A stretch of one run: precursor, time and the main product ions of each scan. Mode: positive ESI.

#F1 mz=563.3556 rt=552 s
133.089 ... 15%;
210.070 ... 16%;
239.092 ... 21%;
282.279 ... 32%;
308.372 ... 16%;
309.343 ... 18%;
391.205 ... 21%;
449.215 ... 38%;
450.221 ... 22%;
451.228 ... 43%;
560.394 ... 38%;
561.337 ... 26%;
561.397 ... 54%;
563.352 ... 100%

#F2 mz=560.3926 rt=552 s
191.072 ... 21%;
193.087 ... 25%;
195.103 ... 23%;
237.071 ... 22%;
239.091 ... 45%;
240.090 ... 25%;
257.094 ... 26%;
304.190 ... 27%;
336.139 ... 25%;
337.099 ... 25%;
448.268 ... 73%;
475.278 ... 25%;
558.376 ... 25%;
560.390 ... 100%

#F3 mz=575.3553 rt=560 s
82.948 ... 9%;
95.084 ... 10%;
153.053 ... 10%;
205.085 ... 12%;
407.242 ... 9%;
461.301 ... 10%;
462.319 ... 10%;
463.230 ... 27%;
464.230 ... 10%;
465.237 ... 10%;
517.351 ... 11%;
572.395 ... 11%;
573.425 ... 13%;
575.354 ... 100%

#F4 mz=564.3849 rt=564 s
128.073 ... 21%;
174.020 ... 19%;
240.122 ... 25%;
258.132 ... 33%;
282.278 ... 18%;
299.304 ... 20%;
370.261 ... 31%;
371.262 ... 17%;
392.237 ... 46%;
452.268 ... 26%;
482.380 ... 54%;
504.364 ... 100%;
505.370 ... 27%;
564.385 ... 80%

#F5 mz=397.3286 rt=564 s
81.070 ... 16%;
125.000 ... 12%;
144.971 ... 12%;
177.090 ... 12%;
189.093 ... 11%;
228.114 ... 14%;
233.195 ... 15%;
243.066 ... 14%;
257.151 ... 16%;
285.024 ... 13%;
294.232 ... 11%;
337.320 ... 13%;
353.269 ... 11%;
397.327 ... 100%

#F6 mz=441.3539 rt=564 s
165.162 ... 23%;
166.078 ... 11%;
184.883 ... 11%;
188.064 ... 11%;
188.108 ... 13%;
202.085 ... 13%;
203.047 ... 10%;
239.124 ... 11%;
290.999 ... 14%;
328.181 ... 10%;
381.070 ... 12%;
394.354 ... 12%;
439.414 ... 15%;
441.353 ... 100%

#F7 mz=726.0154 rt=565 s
117.091 ... 26%;
157.104 ... 17%;
184.075 ... 28%;
186.126 ... 40%;
215.147 ... 18%;
267.121 ... 20%;
273.183 ... 18%;
291.210 ... 19%;
389.250 ... 20%;
429.283 ... 18%;
505.328 ... 24%;
685.432 ... 100%;
686.435 ... 32%;
723.425 ... 19%

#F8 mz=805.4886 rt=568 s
149.063 ... 30%;
163.112 ... 18%;
184.075 ... 61%;
415.175 ... 100%;
416.179 ... 27%;
471.236 ... 71%;
472.244 ... 33%;
527.303 ... 59%;
528.308 ... 42%;
564.226 ... 19%;
675.356 ... 20%;
744.478 ... 20%;
802.485 ... 30%;
805.483 ... 46%

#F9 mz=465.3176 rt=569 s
91.053 ... 17%;
113.059 ... 11%;
128.097 ... 11%;
133.109 ... 11%;
139.037 ... 10%;
141.055 ... 41%;
143.059 ... 16%;
157.048 ... 14%;
183.065 ... 12%;
239.058 ... 21%;
351.177 ... 33%;
353.193 ... 40%;
463.302 ... 45%;
465.318 ... 100%

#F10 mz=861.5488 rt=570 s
200.123 ... 26%;
304.155 ... 26%;
415.175 ... 79%;
416.182 ... 26%;
465.310 ... 34%;
471.239 ... 100%;
527.300 ... 87%;
528.305 ... 48%;
529.303 ... 40%;
603.529 ... 26%;
675.354 ... 41%;
731.410 ... 30%;
859.553 ... 32%;
861.541 ... 29%

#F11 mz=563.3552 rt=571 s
123.080 ... 12%;
169.086 ... 20%;
179.069 ... 24%;
197.081 ... 69%;
198.085 ... 15%;
215.091 ... 12%;
264.273 ... 12%;
310.311 ... 12%;
311.314 ... 16%;
391.213 ... 28%;
451.229 ... 17%;
503.332 ... 29%;
504.343 ... 23%;
563.354 ... 100%

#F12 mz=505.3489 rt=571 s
109.850 ... 14%;
145.072 ... 14%;
159.120 ... 12%;
222.757 ... 14%;
223.154 ... 12%;
235.102 ... 14%;
279.095 ... 11%;
281.098 ... 13%;
391.208 ... 34%;
393.225 ... 52%;
426.370 ... 13%;
457.291 ... 23%;
503.336 ... 24%;
505.349 ... 100%

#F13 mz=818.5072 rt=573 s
86.094 ... 9%;
184.074 ... 100%;
185.079 ... 11%;
283.175 ... 9%;
332.190 ... 17%;
350.195 ... 18%;
392.207 ... 11%;
577.518 ... 11%;
757.508 ... 9%;
758.477 ... 13%;
759.490 ... 9%;
759.540 ... 12%;
816.477 ... 11%;
818.505 ... 94%

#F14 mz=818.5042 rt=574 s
125.001 ... 6%;
184.074 ... 100%;
186.077 ... 10%;
269.225 ... 6%;
306.180 ... 8%;
332.186 ... 13%;
577.510 ... 8%;
578.529 ... 9%;
757.488 ... 10%;
758.481 ... 12%;
759.483 ... 8%;
816.547 ... 6%;
816.754 ... 7%;
818.504 ... 71%

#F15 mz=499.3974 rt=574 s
135.124 ... 8%;
163.112 ... 6%;
179.066 ... 6%;
189.105 ... 7%;
219.176 ... 8%;
223.101 ... 6%;
235.096 ... 6%;
235.166 ... 6%;
267.151 ... 6%;
335.050 ... 6%;
388.213 ... 7%;
392.344 ... 7%;
419.299 ... 6%;
499.397 ... 100%

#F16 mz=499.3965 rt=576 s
81.076 ... 11%;
99.084 ... 11%;
119.085 ... 12%;
122.107 ... 10%;
133.102 ... 14%;
137.134 ... 11%;
143.091 ... 10%;
195.066 ... 10%;
219.179 ... 10%;
344.289 ... 12%;
426.403 ... 11%;
445.431 ... 10%;
496.352 ... 11%;
499.395 ... 100%

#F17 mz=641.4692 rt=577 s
207.140 ... 15%;
234.149 ... 66%;
235.150 ... 8%;
262.144 ... 22%;
278.139 ... 21%;
280.154 ... 100%;
281.157 ... 14%;
340.177 ... 8%;
472.265 ... 7%;
477.317 ... 51%;
478.322 ... 18%;
534.296 ... 7%;
584.391 ... 9%;
586.396 ... 9%

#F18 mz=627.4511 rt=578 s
205.124 ... 25%;
220.135 ... 28%;
223.094 ... 19%;
234.149 ... 34%;
248.128 ... 76%;
262.145 ... 23%;
266.140 ... 83%;
280.154 ... 78%;
281.139 ... 61%;
284.149 ... 100%;
285.151 ... 29%;
293.169 ... 23%;
410.270 ... 24%;
463.304 ... 36%

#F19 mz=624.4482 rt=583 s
154.090 ... 9%;
233.116 ... 8%;
234.147 ... 15%;
251.128 ... 7%;
253.144 ... 9%;
262.145 ... 34%;
264.269 ... 33%;
280.154 ... 26%;
298.167 ... 23%;
335.198 ... 10%;
336.202 ... 8%;
410.292 ... 8%;
540.007 ... 19%;
622.029 ... 100%

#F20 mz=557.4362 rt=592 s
205.169 ... 12%;
227.114 ... 11%;
236.124 ... 16%;
239.052 ... 15%;
252.125 ... 12%;
303.155 ... 12%;
317.183 ... 19%;
335.195 ... 13%;
386.228 ... 17%;
392.284 ... 11%;
443.292 ... 15%;
446.252 ... 22%;
555.411 ... 14%;
557.440 ... 100%

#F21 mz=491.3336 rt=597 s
52.063 ... 12%;
124.085 ... 13%;
169.086 ... 11%;
208.882 ... 10%;
209.227 ... 12%;
219.067 ... 10%;
322.143 ... 12%;
379.208 ... 39%;
379.268 ... 11%;
380.215 ... 16%;
431.327 ... 10%;
452.309 ... 18%;
489.335 ... 12%;
491.336 ... 100%

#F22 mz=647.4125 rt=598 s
234.152 ... 8%;
235.133 ... 31%;
236.138 ... 8%;
263.127 ... 15%;
264.267 ... 19%;
281.140 ... 29%;
282.282 ... 8%;
299.147 ... 18%;
475.264 ... 12%;
494.341 ... 12%;
538.336 ... 9%;
587.394 ... 14%;
645.485 ... 10%;
647.412 ... 100%

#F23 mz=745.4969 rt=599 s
184.075 ... 20%;
277.152 ... 9%;
308.291 ... 6%;
337.176 ... 8%;
551.366 ... 7%;
573.350 ... 7%;
603.535 ... 30%;
604.538 ... 13%;
605.548 ... 6%;
663.497 ... 14%;
685.475 ... 47%;
686.479 ... 24%;
687.485 ... 6%;
745.498 ... 100%

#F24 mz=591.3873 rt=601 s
109.109 ... 12%;
193.049 ... 12%;
211.063 ... 34%;
225.110 ... 12%;
229.069 ... 14%;
264.268 ... 18%;
309.323 ... 18%;
310.310 ... 24%;
327.346 ... 15%;
332.229 ... 12%;
479.262 ... 24%;
531.364 ... 24%;
589.420 ... 13%;
591.385 ... 100%

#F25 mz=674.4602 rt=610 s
166.098 ... 10%;
211.100 ... 9%;
231.120 ... 8%;
250.146 ... 11%;
276.121 ... 8%;
293.172 ... 14%;
294.133 ... 41%;
335.221 ... 19%;
418.306 ... 8%;
421.253 ... 26%;
477.319 ... 16%;
502.323 ... 8%;
533.385 ... 8%;
674.458 ... 100%

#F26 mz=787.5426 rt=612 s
100.088 ... 6%;
184.074 ... 100%;
185.077 ... 7%;
186.120 ... 5%;
300.161 ... 5%;
311.116 ... 12%;
333.233 ... 6%;
593.402 ... 7%;
605.537 ... 7%;
675.411 ... 6%;
705.535 ... 6%;
727.523 ... 10%;
728.530 ... 8%;
787.545 ... 40%

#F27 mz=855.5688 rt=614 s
233.174 ... 12%;
415.226 ... 32%;
416.231 ... 14%;
416.283 ... 12%;
421.250 ... 21%;
434.246 ... 16%;
435.249 ... 17%;
516.329 ... 15%;
584.380 ... 11%;
688.477 ... 28%;
795.533 ... 12%;
798.509 ... 13%;
853.555 ... 19%;
855.569 ... 100%

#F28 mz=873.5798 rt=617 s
184.072 ... 13%;
249.018 ... 8%;
281.151 ... 8%;
289.194 ... 9%;
353.284 ... 8%;
354.167 ... 8%;
377.238 ... 9%;
446.254 ... 17%;
792.587 ... 15%;
812.529 ... 10%;
813.554 ... 16%;
814.559 ... 14%;
815.571 ... 12%;
873.579 ... 100%

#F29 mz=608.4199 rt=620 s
137.095 ... 13%;
149.059 ... 22%;
207.066 ... 23%;
225.075 ... 33%;
226.076 ... 27%;
227.090 ... 26%;
228.097 ... 12%;
493.274 ... 23%;
495.293 ... 37%;
547.396 ... 28%;
605.401 ... 71%;
605.442 ... 23%;
606.404 ... 52%;
608.417 ... 100%

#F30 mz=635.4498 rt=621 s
87.049 ... 5%;
262.249 ... 6%;
264.268 ... 9%;
282.278 ... 6%;
409.187 ... 6%;
411.194 ... 6%;
419.230 ... 7%;
521.306 ... 17%;
523.324 ... 16%;
524.327 ... 8%;
589.440 ... 7%;
632.445 ... 9%;
633.436 ... 83%;
635.449 ... 100%

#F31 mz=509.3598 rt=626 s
95.088 ... 9%;
123.117 ... 8%;
137.071 ... 8%;
181.049 ... 8%;
242.137 ... 8%;
248.163 ... 8%;
256.259 ... 17%;
262.216 ... 8%;
283.169 ... 9%;
283.267 ... 8%;
370.807 ... 9%;
397.231 ... 11%;
485.343 ... 8%;
509.359 ... 100%

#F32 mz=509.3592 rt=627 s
137.134 ... 11%;
176.114 ... 10%;
191.106 ... 10%;
246.119 ... 10%;
254.246 ... 12%;
265.290 ... 10%;
283.269 ... 22%;
321.270 ... 11%;
327.352 ... 10%;
397.235 ... 31%;
424.395 ... 10%;
466.441 ... 11%;
507.379 ... 18%;
509.362 ... 100%

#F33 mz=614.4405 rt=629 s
84.047 ... 10%;
135.117 ... 9%;
157.128 ... 9%;
237.110 ... 8%;
239.058 ... 9%;
239.092 ... 9%;
282.281 ... 10%;
355.075 ... 11%;
380.330 ... 17%;
390.191 ... 12%;
398.341 ... 9%;
502.316 ... 26%;
503.315 ... 17%;
614.439 ... 100%

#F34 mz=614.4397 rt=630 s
87.045 ... 13%;
167.071 ... 11%;
175.084 ... 15%;
198.188 ... 12%;
221.085 ... 20%;
223.054 ... 11%;
239.055 ... 15%;
281.100 ... 12%;
502.313 ... 29%;
503.321 ... 21%;
503.357 ... 11%;
513.433 ... 11%;
611.544 ... 13%;
614.440 ... 100%

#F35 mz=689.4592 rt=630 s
279.174 ... 16%;
281.141 ... 19%;
309.132 ... 30%;
310.135 ... 20%;
444.316 ... 20%;
549.489 ... 36%;
551.500 ... 41%;
577.337 ... 21%;
628.437 ... 16%;
686.454 ... 16%;
687.458 ... 31%;
687.495 ... 28%;
687.578 ... 17%;
689.462 ... 100%

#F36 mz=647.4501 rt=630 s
188.150 ... 16%;
252.268 ... 20%;
262.255 ... 31%;
264.270 ... 100%;
279.195 ... 15%;
282.278 ... 27%;
346.273 ... 16%;
347.282 ... 23%;
363.187 ... 14%;
535.317 ... 20%;
587.546 ... 14%;
644.468 ... 13%;
645.352 ... 15%;
647.451 ... 48%

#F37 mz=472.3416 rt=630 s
129.069 ... 14%;
186.092 ... 14%;
190.038 ... 18%;
220.094 ... 12%;
248.093 ... 18%;
307.107 ... 12%;
314.210 ... 13%;
332.223 ... 100%;
333.226 ... 34%;
342.207 ... 22%;
360.215 ... 59%;
360.276 ... 15%;
361.221 ... 17%;
362.226 ... 13%

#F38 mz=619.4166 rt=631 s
184.076 ... 7%;
264.269 ... 27%;
282.274 ... 8%;
362.308 ... 8%;
377.157 ... 8%;
415.971 ... 9%;
475.985 ... 6%;
477.975 ... 6%;
507.288 ... 31%;
508.291 ... 7%;
538.447 ... 11%;
540.002 ... 21%;
559.507 ... 12%;
619.417 ... 100%

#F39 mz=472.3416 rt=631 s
129.073 ... 31%;
158.097 ... 24%;
175.141 ... 16%;
221.167 ... 17%;
248.097 ... 16%;
308.260 ... 15%;
309.109 ... 15%;
314.212 ... 21%;
332.220 ... 100%;
333.221 ... 37%;
342.210 ... 21%;
360.216 ... 83%;
361.222 ... 15%;
472.339 ... 37%

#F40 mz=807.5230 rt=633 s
184.074 ... 17%;
200.130 ... 10%;
272.166 ... 10%;
332.184 ... 13%;
463.287 ... 11%;
625.504 ... 10%;
747.501 ... 10%;
748.501 ... 10%;
750.501 ... 11%;
750.557 ... 11%;
803.558 ... 11%;
804.529 ... 15%;
805.509 ... 17%;
807.522 ... 100%

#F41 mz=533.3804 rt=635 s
52.969 ... 5%;
81.090 ... 4%;
123.083 ... 5%;
139.080 ... 5%;
254.250 ... 6%;
264.268 ... 7%;
266.172 ... 6%;
281.293 ... 23%;
282.279 ... 100%;
299.302 ... 14%;
378.305 ... 12%;
421.252 ... 6%;
531.395 ... 6%;
533.377 ... 23%

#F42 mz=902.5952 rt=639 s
164.004 ... 12%;
203.132 ... 13%;
284.034 ... 12%;
289.122 ... 13%;
289.985 ... 12%;
310.809 ... 12%;
322.971 ... 13%;
406.193 ... 13%;
414.188 ... 13%;
481.291 ... 11%;
730.453 ... 13%;
845.523 ... 13%;
900.581 ... 22%;
902.590 ... 100%

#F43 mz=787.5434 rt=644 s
86.095 ... 8%;
124.093 ... 11%;
184.074 ... 100%;
185.080 ... 20%;
314.127 ... 8%;
407.144 ... 9%;
619.536 ... 8%;
620.515 ... 12%;
705.535 ... 9%;
706.549 ... 9%;
727.516 ... 29%;
728.529 ... 15%;
783.500 ... 19%;
787.541 ... 67%

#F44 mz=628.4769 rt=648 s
150.134 ... 13%;
177.050 ... 13%;
190.128 ... 12%;
195.071 ... 33%;
196.067 ... 13%;
221.044 ... 27%;
223.062 ... 22%;
239.056 ... 100%;
241.074 ... 20%;
295.116 ... 25%;
297.131 ... 18%;
298.139 ... 19%;
313.124 ... 19%;
371.214 ... 12%

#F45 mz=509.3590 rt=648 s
93.073 ... 3%;
113.097 ... 3%;
144.087 ... 4%;
189.126 ... 4%;
212.083 ... 4%;
285.111 ... 16%;
301.323 ... 3%;
318.798 ... 4%;
336.801 ... 4%;
397.236 ... 58%;
398.237 ... 11%;
399.245 ... 9%;
469.329 ... 7%;
509.361 ... 100%

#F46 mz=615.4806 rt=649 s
151.077 ... 10%;
169.054 ... 11%;
169.083 ... 7%;
177.089 ... 100%;
193.121 ... 23%;
223.060 ... 14%;
241.074 ... 9%;
309.204 ... 25%;
337.233 ... 10%;
362.307 ... 7%;
382.263 ... 7%;
469.350 ... 7%;
497.366 ... 7%;
507.319 ... 10%

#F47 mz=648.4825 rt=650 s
190.121 ... 45%;
245.119 ... 23%;
264.267 ... 90%;
265.270 ... 16%;
282.276 ... 44%;
286.143 ... 53%;
304.154 ... 31%;
332.229 ... 17%;
360.212 ... 20%;
378.226 ... 100%;
379.232 ... 31%;
406.222 ... 58%;
518.345 ... 17%;
648.486 ... 26%

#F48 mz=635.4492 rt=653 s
264.268 ... 6%;
265.275 ... 3%;
282.189 ... 2%;
393.189 ... 3%;
409.179 ... 2%;
411.202 ... 2%;
521.307 ... 14%;
522.310 ... 5%;
523.325 ... 12%;
524.327 ... 4%;
577.366 ... 3%;
633.432 ... 51%;
633.542 ... 2%;
635.448 ... 100%

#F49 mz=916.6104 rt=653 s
199.186 ... 9%;
271.200 ... 8%;
278.007 ... 8%;
281.178 ... 8%;
339.291 ... 10%;
378.192 ... 17%;
421.243 ... 9%;
461.260 ... 8%;
778.559 ... 10%;
782.545 ... 9%;
796.920 ... 9%;
856.588 ... 10%;
914.582 ... 17%;
916.613 ... 100%

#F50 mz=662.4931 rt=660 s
111.139 ... 5%;
125.058 ... 5%;
264.271 ... 10%;
282.279 ... 8%;
295.182 ... 8%;
308.110 ... 6%;
308.181 ... 9%;
420.224 ... 8%;
420.304 ... 8%;
488.297 ... 5%;
550.370 ... 20%;
551.379 ... 10%;
659.514 ... 7%;
662.495 ... 100%

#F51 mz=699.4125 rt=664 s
131.032 ... 6%;
170.093 ... 6%;
184.073 ... 16%;
253.030 ... 6%;
264.128 ... 6%;
264.278 ... 6%;
325.143 ... 6%;
424.238 ... 6%;
531.359 ... 5%;
551.017 ... 6%;
567.427 ... 6%;
644.537 ... 7%;
696.488 ... 6%;
699.412 ... 100%

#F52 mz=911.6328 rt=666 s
369.885 ... 11%;
374.256 ... 14%;
379.178 ... 13%;
387.222 ... 29%;
387.262 ... 11%;
393.148 ... 13%;
416.226 ... 21%;
420.256 ... 13%;
747.520 ... 12%;
848.654 ... 13%;
867.023 ... 12%;
907.605 ... 20%;
909.576 ... 13%;
911.623 ... 100%

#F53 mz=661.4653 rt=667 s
175.105 ... 15%;
208.134 ... 19%;
250.191 ... 16%;
251.094 ... 15%;
264.271 ... 22%;
295.196 ... 18%;
337.238 ... 15%;
477.320 ... 32%;
478.322 ... 24%;
489.318 ... 20%;
491.340 ... 20%;
659.502 ... 37%;
659.840 ... 17%;
661.469 ... 100%

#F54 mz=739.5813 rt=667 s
164.011 ... 51%;
184.076 ... 17%;
234.150 ... 15%;
251.087 ... 16%;
269.102 ... 18%;
288.125 ... 35%;
290.140 ... 27%;
306.133 ... 20%;
308.151 ... 100%;
381.227 ... 19%;
577.523 ... 20%;
599.501 ... 23%;
736.498 ... 19%;
737.497 ... 15%

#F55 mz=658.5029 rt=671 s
179.068 ... 32%;
197.081 ... 31%;
221.155 ... 34%;
234.153 ... 33%;
252.168 ... 33%;
298.212 ... 37%;
308.148 ... 37%;
325.280 ... 30%;
474.963 ... 30%;
477.314 ... 100%;
478.316 ... 66%;
549.332 ... 44%;
549.363 ... 69%;
658.504 ... 84%

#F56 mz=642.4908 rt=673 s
83.089 ... 11%;
121.067 ... 18%;
123.125 ... 11%;
165.055 ... 25%;
193.051 ... 30%;
211.062 ... 100%;
213.075 ... 67%;
264.267 ... 18%;
335.235 ... 12%;
343.198 ... 18%;
475.303 ... 12%;
535.325 ... 12%;
640.514 ... 13%;
640.532 ... 11%

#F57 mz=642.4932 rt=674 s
139.085 ... 11%;
149.063 ... 17%;
151.041 ... 11%;
151.075 ... 10%;
193.049 ... 16%;
211.061 ... 100%;
212.064 ... 17%;
213.077 ... 45%;
235.063 ... 10%;
262.253 ... 10%;
323.181 ... 19%;
475.299 ... 12%;
640.408 ... 19%;
640.527 ... 16%

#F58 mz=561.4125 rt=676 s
135.077 ... 17%;
151.122 ... 18%;
264.270 ... 24%;
281.299 ... 24%;
282.280 ... 46%;
309.323 ... 22%;
310.314 ... 57%;
449.283 ... 69%;
515.323 ... 32%;
517.323 ... 21%;
546.515 ... 19%;
559.384 ... 65%;
559.517 ... 65%;
561.406 ... 100%

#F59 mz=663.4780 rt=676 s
207.067 ... 16%;
225.075 ... 20%;
251.096 ... 13%;
264.267 ... 28%;
279.197 ... 14%;
283.263 ... 11%;
297.207 ... 16%;
315.219 ... 11%;
437.214 ... 18%;
489.319 ... 11%;
549.339 ... 20%;
661.466 ... 100%;
661.607 ... 10%;
663.480 ... 17%

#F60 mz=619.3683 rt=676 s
124.937 ... 22%;
264.268 ... 79%;
279.232 ... 25%;
293.906 ... 24%;
331.943 ... 27%;
337.212 ... 27%;
362.303 ... 36%;
455.999 ... 24%;
475.991 ... 24%;
540.011 ... 26%;
541.006 ... 26%;
561.186 ... 27%;
561.419 ... 25%;
619.369 ... 100%

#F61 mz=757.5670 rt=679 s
124.999 ... 9%;
146.981 ... 17%;
167.975 ... 9%;
175.131 ... 10%;
184.074 ... 100%;
185.078 ... 10%;
195.105 ... 11%;
291.212 ... 9%;
342.138 ... 10%;
530.420 ... 10%;
543.364 ... 9%;
619.522 ... 9%;
641.510 ... 33%;
757.568 ... 38%

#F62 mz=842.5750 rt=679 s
87.045 ... 17%;
175.131 ... 18%;
177.122 ... 17%;
287.176 ... 18%;
323.169 ... 18%;
332.185 ... 18%;
346.167 ... 17%;
364.177 ... 29%;
671.464 ... 19%;
782.548 ... 19%;
783.576 ... 33%;
810.426 ... 23%;
839.616 ... 26%;
842.571 ... 100%

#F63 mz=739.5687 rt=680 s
120.965 ... 15%;
164.011 ... 17%;
251.091 ... 18%;
290.139 ... 14%;
306.128 ... 15%;
308.149 ... 100%;
309.152 ... 20%;
391.281 ... 35%;
551.403 ... 12%;
575.428 ... 66%;
576.429 ... 47%;
577.517 ... 12%;
736.449 ... 10%;
739.561 ... 54%

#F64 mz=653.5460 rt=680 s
190.122 ... 16%;
192.137 ... 17%;
225.076 ... 25%;
236.128 ... 9%;
262.106 ... 40%;
264.124 ... 100%;
264.269 ... 21%;
265.127 ... 18%;
280.117 ... 14%;
282.133 ... 11%;
432.234 ... 14%;
544.361 ... 35%;
545.364 ... 21%;
546.372 ... 10%

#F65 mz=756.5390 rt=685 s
89.063 ... 15%;
135.116 ... 14%;
165.008 ... 14%;
184.075 ... 85%;
256.129 ... 16%;
274.140 ... 18%;
301.067 ... 14%;
612.508 ... 14%;
649.400 ... 14%;
699.496 ... 17%;
753.564 ... 33%;
754.572 ... 19%;
755.013 ... 15%;
756.534 ... 100%

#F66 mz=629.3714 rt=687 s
255.128 ... 6%;
261.262 ... 6%;
265.192 ... 6%;
269.257 ... 6%;
283.252 ... 5%;
399.912 ... 5%;
421.961 ... 5%;
473.283 ... 6%;
501.569 ... 5%;
530.435 ... 5%;
585.407 ... 6%;
626.463 ... 5%;
627.543 ... 6%;
629.371 ... 100%

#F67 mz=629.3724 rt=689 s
117.089 ... 10%;
190.122 ... 9%;
251.165 ... 9%;
254.249 ... 11%;
276.223 ... 10%;
294.222 ... 10%;
371.251 ... 9%;
441.203 ... 10%;
498.359 ... 10%;
540.692 ... 9%;
552.328 ... 13%;
621.407 ... 10%;
627.587 ... 11%;
629.371 ... 100%

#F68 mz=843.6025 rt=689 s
117.091 ... 8%;
183.071 ... 10%;
233.177 ... 11%;
335.216 ... 9%;
351.154 ... 9%;
417.354 ... 9%;
716.493 ... 8%;
761.614 ... 10%;
762.617 ... 12%;
763.605 ... 13%;
783.589 ... 21%;
784.598 ... 9%;
840.553 ... 9%;
843.603 ... 100%

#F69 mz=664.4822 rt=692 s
87.045 ... 15%;
207.098 ... 18%;
225.075 ... 60%;
264.273 ... 28%;
319.256 ... 15%;
437.213 ... 43%;
495.292 ... 14%;
534.048 ... 15%;
549.333 ... 15%;
551.365 ... 22%;
603.452 ... 22%;
661.469 ... 100%;
662.481 ... 60%;
664.484 ... 65%

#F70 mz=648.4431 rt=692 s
121.098 ... 12%;
236.128 ... 14%;
253.271 ... 12%;
262.108 ... 12%;
264.267 ... 100%;
265.270 ... 26%;
282.280 ... 22%;
350.118 ... 14%;
375.781 ... 12%;
378.197 ... 16%;
383.858 ... 12%;
519.306 ... 15%;
546.356 ... 13%;
608.523 ... 12%

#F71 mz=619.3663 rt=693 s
151.080 ... 25%;
182.969 ... 24%;
187.060 ... 25%;
197.973 ... 23%;
219.170 ... 26%;
262.248 ... 24%;
264.270 ... 59%;
362.305 ... 44%;
371.979 ... 26%;
417.039 ... 23%;
540.003 ... 55%;
555.750 ... 24%;
558.476 ... 23%;
619.372 ... 100%

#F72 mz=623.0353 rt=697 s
207.216 ... 45%;
264.228 ... 50%;
264.272 ... 90%;
280.275 ... 45%;
351.955 ... 63%;
353.968 ... 52%;
455.182 ... 52%;
468.426 ... 45%;
479.005 ... 51%;
540.005 ... 90%;
558.013 ... 70%;
619.369 ... 57%;
619.704 ... 48%;
623.033 ... 100%

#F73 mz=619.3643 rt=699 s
97.119 ... 16%;
171.082 ... 18%;
208.976 ... 16%;
252.279 ... 19%;
264.269 ... 32%;
269.936 ... 16%;
282.283 ... 35%;
289.935 ... 16%;
415.977 ... 21%;
457.966 ... 17%;
540.006 ... 46%;
559.008 ... 17%;
573.353 ... 20%;
619.364 ... 100%

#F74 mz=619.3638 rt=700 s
157.123 ... 23%;
163.118 ... 28%;
165.827 ... 26%;
207.139 ... 24%;
264.266 ... 100%;
280.269 ... 23%;
282.283 ... 33%;
346.229 ... 23%;
362.319 ... 21%;
376.787 ... 21%;
477.990 ... 46%;
520.188 ... 22%;
540.000 ... 30%;
619.372 ... 79%

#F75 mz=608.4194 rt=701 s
134.122 ... 4%;
167.050 ... 4%;
225.110 ... 4%;
252.231 ... 4%;
264.265 ... 6%;
310.316 ... 4%;
339.278 ... 4%;
390.213 ... 4%;
487.104 ... 5%;
591.442 ... 4%;
605.400 ... 7%;
606.393 ... 6%;
606.544 ... 5%;
608.420 ... 100%

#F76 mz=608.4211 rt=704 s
87.045 ... 2%;
107.089 ... 2%;
141.167 ... 2%;
207.145 ... 2%;
264.273 ... 2%;
279.282 ... 2%;
310.306 ... 2%;
449.249 ... 2%;
531.310 ... 2%;
592.091 ... 2%;
600.342 ... 2%;
605.629 ... 2%;
606.381 ... 2%;
608.420 ... 100%

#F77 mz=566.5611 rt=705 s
262.255 ... 20%;
264.270 ... 100%;
265.277 ... 15%;
265.306 ... 17%;
281.287 ... 15%;
282.278 ... 80%;
283.282 ... 23%;
299.319 ... 27%;
300.311 ... 14%;
309.326 ... 18%;
310.308 ... 58%;
311.310 ... 22%;
327.339 ... 61%;
372.321 ... 19%

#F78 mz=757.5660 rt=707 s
184.073 ... 31%;
223.060 ... 8%;
239.095 ... 16%;
281.050 ... 11%;
295.109 ... 7%;
299.060 ... 23%;
300.063 ... 7%;
355.067 ... 12%;
359.025 ... 10%;
360.023 ... 9%;
371.100 ... 9%;
429.092 ... 12%;
645.443 ... 7%;
757.565 ... 100%

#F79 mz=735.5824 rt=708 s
184.073 ... 53%;
251.135 ... 20%;
252.145 ... 14%;
279.133 ... 17%;
370.219 ... 14%;
391.257 ... 100%;
392.260 ... 28%;
393.269 ... 16%;
409.273 ... 20%;
409.307 ... 16%;
521.390 ... 51%;
623.459 ... 16%;
651.530 ... 25%;
735.587 ... 33%

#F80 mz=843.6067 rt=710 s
87.046 ... 11%;
200.118 ... 6%;
261.170 ... 10%;
331.117 ... 6%;
344.164 ... 6%;
418.262 ... 6%;
457.264 ... 6%;
483.268 ... 6%;
732.497 ... 7%;
733.494 ... 6%;
783.583 ... 14%;
785.626 ... 8%;
814.983 ... 6%;
843.603 ... 100%

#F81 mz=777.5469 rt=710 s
141.167 ... 8%;
265.071 ... 15%;
285.097 ... 9%;
339.141 ... 9%;
348.228 ... 8%;
432.239 ... 8%;
521.400 ... 13%;
535.275 ... 8%;
608.404 ... 8%;
664.408 ... 8%;
666.417 ... 13%;
717.528 ... 18%;
775.532 ... 71%;
777.548 ... 100%

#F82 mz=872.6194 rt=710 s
146.091 ... 12%;
203.122 ... 22%;
340.104 ... 13%;
345.230 ... 13%;
364.165 ... 20%;
374.197 ... 27%;
420.208 ... 19%;
445.271 ... 12%;
616.734 ... 12%;
761.525 ... 13%;
816.598 ... 15%;
868.544 ... 13%;
870.603 ... 42%;
872.622 ... 100%

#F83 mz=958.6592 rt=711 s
163.096 ... 8%;
167.065 ... 8%;
186.120 ... 10%;
368.147 ... 9%;
371.228 ... 8%;
406.187 ... 16%;
406.883 ... 9%;
407.204 ... 13%;
633.367 ... 11%;
799.643 ... 11%;
835.282 ... 10%;
954.692 ... 17%;
955.475 ... 10%;
958.654 ... 100%

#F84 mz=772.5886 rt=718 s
195.000 ... 58%;
203.067 ... 29%;
205.044 ... 35%;
223.098 ... 55%;
249.080 ... 33%;
250.055 ... 29%;
265.072 ... 38%;
267.084 ... 100%;
285.096 ... 29%;
306.145 ... 33%;
339.149 ... 30%;
341.163 ... 34%;
451.159 ... 30%;
715.506 ... 51%

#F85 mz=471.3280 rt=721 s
146.909 ... 14%;
147.003 ... 14%;
165.159 ... 12%;
209.163 ... 12%;
233.997 ... 13%;
258.262 ... 12%;
270.234 ... 14%;
283.265 ... 12%;
339.094 ... 11%;
342.359 ... 14%;
363.790 ... 11%;
384.232 ... 12%;
469.380 ... 29%;
471.330 ... 100%

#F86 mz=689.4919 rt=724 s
97.105 ... 12%;
197.156 ... 10%;
201.896 ... 12%;
239.047 ... 10%;
360.206 ... 10%;
413.917 ... 13%;
466.241 ... 10%;
490.944 ... 10%;
493.343 ... 14%;
549.478 ... 14%;
577.366 ... 38%;
619.508 ... 11%;
685.421 ... 11%;
689.490 ... 100%

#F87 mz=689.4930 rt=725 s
99.127 ... 7%;
118.052 ... 8%;
169.096 ... 7%;
239.053 ... 7%;
241.062 ... 8%;
242.280 ... 10%;
251.124 ... 7%;
259.073 ... 8%;
577.368 ... 27%;
578.373 ... 10%;
598.296 ... 7%;
686.429 ... 7%;
687.552 ... 9%;
689.495 ... 100%

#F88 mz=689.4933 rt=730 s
195.066 ... 3%;
241.071 ... 4%;
341.308 ... 3%;
460.316 ... 3%;
465.250 ... 4%;
466.257 ... 3%;
577.370 ... 27%;
578.382 ... 13%;
579.388 ... 5%;
619.525 ... 4%;
620.534 ... 4%;
621.551 ... 3%;
633.419 ... 3%;
689.494 ... 100%

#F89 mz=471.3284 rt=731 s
101.062 ... 11%;
107.088 ... 17%;
133.093 ... 13%;
231.156 ... 14%;
245.190 ... 14%;
259.128 ... 10%;
259.202 ... 11%;
264.965 ... 13%;
281.805 ... 14%;
295.181 ... 11%;
305.012 ... 13%;
326.140 ... 12%;
429.280 ... 11%;
471.332 ... 100%

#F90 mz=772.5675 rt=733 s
136.132 ... 13%;
137.062 ... 13%;
208.109 ... 12%;
209.126 ... 13%;
244.170 ... 15%;
253.147 ... 12%;
321.269 ... 11%;
354.207 ... 19%;
391.278 ... 37%;
391.352 ... 12%;
421.034 ... 11%;
452.304 ... 14%;
555.398 ... 13%;
772.569 ... 100%

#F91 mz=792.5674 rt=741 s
117.095 ... 19%;
123.046 ... 20%;
184.071 ... 29%;
230.133 ... 18%;
334.838 ... 18%;
519.284 ... 17%;
678.434 ... 19%;
729.509 ... 23%;
731.526 ... 20%;
747.496 ... 19%;
788.581 ... 35%;
789.548 ... 56%;
790.571 ... 100%;
792.569 ... 52%

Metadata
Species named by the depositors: Homo sapiens
MS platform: maXis
Preparation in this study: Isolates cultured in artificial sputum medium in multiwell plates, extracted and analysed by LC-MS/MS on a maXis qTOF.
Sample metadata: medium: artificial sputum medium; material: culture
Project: CF Strains ASM Media
MassIVE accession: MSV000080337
